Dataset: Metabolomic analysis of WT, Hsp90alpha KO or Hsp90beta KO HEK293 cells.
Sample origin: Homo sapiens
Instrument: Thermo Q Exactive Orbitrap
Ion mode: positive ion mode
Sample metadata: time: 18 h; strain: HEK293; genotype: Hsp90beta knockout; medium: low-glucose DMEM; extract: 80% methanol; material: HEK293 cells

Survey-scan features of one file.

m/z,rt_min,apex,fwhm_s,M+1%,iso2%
435.128,8.23,5.2e4,9,-,-
534.173,8.23,4.9e4,6,-,-
346.068,8.23,4.5e4,17,-,-
555.151,8.23,3.2e4,5,-,-
419.150,8.23,3.0e4,6,-,-
109.076,8.23,3.0e4,76,-,-
244.089,8.23,2.7e4,18,-,-
549.148,8.25,2.2e5,10,26,-
241.079,8.25,1.9e5,21,-,-
533.170,8.25,7.3e4,9,-,-
283.059,8.25,5.0e4,12,-,-
327.104,8.25,4.7e4,15,-,-
288.203,8.25,4.4e4,15,-,-
120.055,8.25,4.3e4,21,-,-
511.188,8.25,4.2e4,7,-,-
142.086,8.25,4.2e4,30,-,-
420.258,8.25,4.1e4,34,-,-
400.139,8.25,4.1e4,10,-,-
124.059,8.25,4.0e4,19,-,-
456.066,8.25,3.4e4,7,-,-
174.112,8.25,3.3e4,19,-,-
261.088,8.25,3.2e4,14,-,-
172.133,8.25,2.8e4,33,-,-
161.672,8.25,2.8e4,15,-,-
694.155,8.25,2.7e4,7,-,-
527.165,8.27,1.4e5,9,33,-
569.131,8.27,9.7e4,9,28,54
700.172,8.27,7.4e4,10,-,-
418.107,8.27,5.0e4,11,-,-
117.102,8.27,4.9e4,21,-,-
385.101,8.27,4.7e4,20,-,-
161.677,8.27,3.7e4,6,-,-
94.065,8.27,3.1e4,148,-,-
199.169,8.27,2.9e4,28,-,-
325.038,8.29,2.8e5,21,11,-
434.084,8.29,1.7e5,10,18,-
396.125,8.29,1.2e5,10,29,-
326.102,8.29,8.2e4,14,-,-
585.109,8.29,7.2e4,12,41,-
239.106,8.29,5.3e4,16,-,-
382.109,8.29,5.1e4,14,-,-
541.145,8.29,4.1e4,7,-,-
453.129,8.29,4.0e4,6,-,-
341.012,8.29,3.0e4,14,-,-
343.081,8.29,2.9e4,7,-,-
303.056,8.32,3.8e5,15,11,-
130.050,8.32,3.0e5,27,7,-
338.065,8.32,2.2e5,12,17,-
412.102,8.32,2.0e5,10,24,-
103.087,8.32,1.6e5,193,-,-
215.040,8.32,1.5e5,20,-,-
229.154,8.32,1.5e5,12,-,-
310.071,8.32,1.0e5,20,-,-
146.165,8.32,9.0e4,59,-,-
426.081,8.32,8.4e4,10,-,-
171.076,8.32,5.7e4,41,-,-
341.083,8.32,5.6e4,14,-,-
304.150,8.32,5.0e4,11,-,-
357.060,8.32,4.5e4,11,-,-
414.118,8.32,3.9e4,10,-,-
621.070,8.32,3.5e4,11,-,-
605.092,8.32,3.2e4,9,-,-
476.063,8.32,3.2e4,16,-,-
547.149,8.32,3.0e4,9,-,-
204.044,8.32,2.8e4,15,-,-
213.123,8.32,2.8e4,19,-,-
269.044,8.34,2.5e5,16,13,-
360.047,8.34,1.5e5,15,-,-
448.063,8.34,1.2e5,10,-,-
253.067,8.34,1.1e5,16,-,-
294.093,8.34,8.9e4,21,-,-
563.127,8.34,7.0e4,10,-,-
189.988,8.34,5.9e4,19,-,-
291.076,8.34,3.9e4,20,-,-
454.081,8.34,3.8e4,11,-,-
319.021,8.34,3.6e4,11,-,-
432.086,8.34,3.6e4,10,-,-
268.148,8.34,3.3e4,19,-,-
599.088,8.34,3.0e4,10,-,-
226.048,8.34,2.9e4,22,-,-
190.107,8.36,1.1e5,14,-,-
344.070,8.36,5.4e4,15,-,-
103.123,8.36,3.0e4,16,-,-
603.120,8.36,2.8e4,10,-,-
88.112,8.38,3.9e5,11,-,-
430.113,8.38,6.8e4,9,-,-
436.117,8.38,5.2e4,9,-,-
428.114,8.38,3.2e4,7,-,-
329.066,8.38,3.0e4,9,-,-
452.095,8.40,1.1e5,9,-,-
337.031,8.40,8.1e4,11,-,-
466.074,8.40,6.0e4,9,-,-
444.092,8.40,4.7e4,9,-,-
342.097,8.40,4.1e4,7,-,-
315.050,8.40,3.6e4,10,-,-
494.073,8.40,3.6e4,9,-,-
301.070,8.40,3.6e4,9,-,-
488.056,8.40,3.5e4,9,-,-
299.072,8.40,3.0e4,6,-,-
343.048,8.42,9.8e4,12,-,-
